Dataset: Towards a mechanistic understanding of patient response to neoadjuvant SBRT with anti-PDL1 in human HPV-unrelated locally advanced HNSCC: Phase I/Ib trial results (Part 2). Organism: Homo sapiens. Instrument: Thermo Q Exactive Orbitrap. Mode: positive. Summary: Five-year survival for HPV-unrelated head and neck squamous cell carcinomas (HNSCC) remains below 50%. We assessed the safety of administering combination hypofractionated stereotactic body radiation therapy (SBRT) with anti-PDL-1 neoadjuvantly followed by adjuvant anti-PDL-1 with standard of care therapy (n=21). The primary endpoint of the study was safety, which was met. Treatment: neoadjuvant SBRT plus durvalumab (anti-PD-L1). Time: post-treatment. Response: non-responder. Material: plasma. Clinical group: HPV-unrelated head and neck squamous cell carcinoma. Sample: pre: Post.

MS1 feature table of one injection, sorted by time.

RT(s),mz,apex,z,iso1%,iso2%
174,98.096,2.0e3,-,-,-
174,265.252,1.9e5,1,18,-
174,247.242,6.6e4,1,13,-
174,105.953,4.7e4,-,-,-
174,69.070,2.3e4,-,-,-
174,104.107,2.1e4,-,-,-
174,304.261,2.0e4,-,-,-
174,184.170,1.8e4,-,-,-
174,83.085,1.8e4,-,-,-
174,226.216,1.6e4,1,23,-
174,72.044,1.6e4,-,-,-
174,71.085,1.5e4,-,-,-
174,84.057,1.4e4,-,-,-
174,198.185,1.4e4,-,-,-
174,69.069,1.4e4,-,-,-
174,212.201,1.3e4,-,-,-
174,240.232,1.2e4,-,-,-
174,72.043,9.6e3,-,-,-
174,170.154,9.1e3,-,-,-
174,71.084,8.2e3,-,-,-
174,135.117,8.0e3,-,-,-
174,111.522,7.5e3,-,-,-
174,142.123,6.9e3,-,-,-
174,83.084,6.8e3,-,-,-
174,156.138,6.5e3,-,-,-
174,75.100,6.0e3,-,-,-
174,128.107,5.1e3,-,-,-
174,95.085,4.4e3,-,-,-
174,86.060,3.8e3,-,-,-
174,112.021,3.0e3,-,-,-
174,508.376,2.7e3,-,-,-
174,87.092,2.5e3,-,-,-
174,198.017,2.5e3,-,-,-
174,86.059,2.3e3,-,-,-
174,120.102,2.2e3,-,-,-
175,140.996,3.1e3,-,-,-
175,821.586,2.8e3,-,-,-
175,137.096,1.4e3,-,-,-
175,494.323,1.4e4,1,33,-
175,96.922,4.6e3,-,-,-
175,203.933,3.5e3,-,-,-
175,91.006,2.2e3,-,-,-
176,516.305,4.8e3,-,-,-
176,228.232,2.2e3,-,-,-
176,332.140,1.7e3,-,-,-
176,185.988,1.7e3,-,-,-
176,184.112,1.4e3,-,-,-
176,746.569,2.3e3,-,-,-
176,727.567,2.1e3,-,-,-
177,354.336,3.2e3,-,-,-
177,867.544,2.4e3,-,-,-
177,118.050,2.2e3,-,-,-
177,129.066,2.1e3,-,-,-
177,221.994,1.7e3,-,-,-
177,106.001,1.5e3,-,-,-
177,227.015,1.4e3,-,-,-
177,742.536,1.3e3,-,-,-
178,98.071,1.6e4,-,-,-
178,308.294,1.7e3,-,-,-
178,336.326,1.5e3,-,-,-
178,81.045,6.6e4,1,5,-
178,71.060,1.1e4,-,-,-
178,72.044,5.7e3,-,-,-
178,152.082,5.1e3,-,-,-
178,114.074,3.2e3,-,-,-
178,85.076,3.0e3,-,-,-
179,103.955,9.6e4,-,-,-
179,140.082,8.6e4,1,5,-
179,179.093,3.1e4,-,-,-
179,99.055,2.7e4,-,-,-
179,121.974,2.6e4,-,-,-
179,100.063,2.2e4,-,-,-
179,122.071,2.0e4,-,-,-
179,85.040,1.7e4,-,-,-
179,521.420,1.0e4,-,-,-
179,733.556,8.1e3,-,-,-
179,72.068,7.7e3,-,-,-
179,792.553,7.2e3,-,-,-
179,561.412,6.4e3,-,-,-
179,120.056,6.0e3,-,-,-
179,496.420,6.0e3,-,-,-
179,160.074,5.0e3,-,-,-
179,100.039,4.9e3,-,-,-
179,134.071,4.3e3,-,-,-
179,771.607,3.2e3,-,-,-
179,809.083,2.9e3,-,-,-
179,800.671,2.8e3,-,-,-
179,790.572,2.6e3,-,-,-
179,842.523,2.5e3,-,-,-
179,150.103,2.3e3,-,-,-
179,112.519,2.3e3,-,-,-
179,133.063,1.7e3,-,-,-
179,79.021,1.5e3,-,-,-
179,767.068,1.5e3,-,-,-
179,172.103,1.4e3,-,-,-
179,114.066,1.3e3,-,-,-
179,757.556,5.8e3,-,-,-
179,753.559,3.7e3,2,102,-
179,570.355,3.3e3,-,-,-
179,745.592,3.3e3,-,-,-
179,774.599,3.0e3,-,-,-
179,706.587,2.7e3,-,-,-
179,798.595,2.1e3,-,-,-
179,793.592,2.0e3,-,-,-
179,774.539,1.9e3,-,-,-
179,151.097,1.1e3,-,-,-
179,114.017,9.6e2,-,-,-
180,716.551,3.8e3,-,-,-
180,163.098,2.0e4,-,-,-
180,158.964,3.5e3,-,-,-
180,785.083,2.8e3,-,-,-
180,195.993,1.6e3,-,-,-
181,136.087,1.2e4,-,-,-
181,135.079,5.5e3,-,-,-
181,772.076,2.2e3,-,-,-
182,104.107,1.5e4,-,-,-
182,228.196,1.5e4,1,14,-
182,123.971,8.9e3,-,-,-
182,628.499,8.2e3,-,-,-
182,244.190,7.0e3,-,-,-
182,226.180,6.5e3,-,-,-
182,140.904,2.8e3,-,-,-
182,175.954,2.6e3,-,-,-
182,209.153,2.5e3,-,-,-
182,181.930,2.2e3,-,-,-
182,751.573,2.1e3,-,-,-
182,87.092,2.0e3,-,-,-
182,178.949,1.8e3,-,-,-
182,184.112,1.8e3,-,-,-
182,155.154,1.8e3,-,-,-
182,103.075,1.8e3,-,-,-
182,85.067,1.4e3,-,-,-
182,185.007,1.2e3,-,-,-
182,80.948,7.6e4,-,-,-
182,82.945,2.3e4,-,-,-
182,84.057,1.2e4,-,-,-
182,469.388,9.6e3,1,26,-
182,137.082,6.0e3,-,-,-
182,138.906,4.1e3,-,-,-
182,236.998,3.9e3,-,-,-
182,163.001,2.9e3,-,-,-
182,200.093,2.8e3,-,-,-
182,112.519,2.4e3,-,-,-
182,491.370,2.3e3,-,-,-
182,121.023,2.2e3,-,-,-
182,182.018,1.5e3,-,-,-
183,105.953,4.5e4,-,-,-
183,584.473,1.2e4,-,-,-
183,771.069,4.2e3,-,-,-
183,107.070,2.5e3,-,-,-
183,151.123,2.0e3,-,-,-
183,245.099,1.5e3,-,-,-
183,130.050,1.4e3,-,-,-
183,839.513,2.7e3,-,-,-
183,346.009,1.9e3,-,-,-
184,701.559,1.7e4,1,42,-
184,540.446,1.5e4,-,-,-
184,866.539,3.3e3,-,-,-
184,148.935,2.6e3,-,-,-
184,604.311,2.2e3,-,-,-
184,144.102,2.0e3,-,-,-
184,184.069,1.9e3,-,-,-
184,140.068,1.8e3,-,-,-
184,773.587,1.7e3,-,-,-
184,746.567,1.7e3,-,-,-
184,172.170,1.1e3,-,-,-
184,524.370,9.3e4,1,32,6
184,546.352,2.9e4,1,29,-
184,725.556,1.7e4,1,43,-
184,496.420,1.1e4,1,53,-
184,501.376,6.6e3,-,-,-
184,334.310,6.5e3,-,-,-
184,808.076,3.2e3,-,-,-
184,143.981,2.9e3,-,-,-
184,809.649,2.9e3,-,-,-
184,179.933,2.8e3,-,-,-
184,468.420,2.2e3,-,-,-
184,162.907,2.1e3,-,-,-
184,285.334,1.2e3,-,-,-
184,364.357,1.2e3,-,-,-
185,129.102,1.1e3,-,-,-
185,179.093,2.3e4,-,-,-
185,452.394,7.9e3,-,-,-
185,457.349,7.6e3,-,-,-
185,152.082,7.5e3,-,-,-
185,120.056,5.8e3,-,-,-
185,135.066,4.2e3,-,-,-
185,754.564,2.2e3,-,-,-
186,81.045,7.8e4,-,-,-
186,140.082,6.5e4,-,-,-
186,113.071,5.4e4,-,-,-
186,99.055,2.1e4,-,-,-
186,84.057,1.2e4,-,-,-
186,408.368,1.1e4,-,-,-
186,71.060,9.8e3,-,-,-
186,413.323,9.6e3,-,-,-
186,270.279,8.9e3,-,-,-
186,148.087,4.1e3,-,-,-
186,159.076,2.6e3,-,-,-
186,174.090,2.6e3,-,-,-
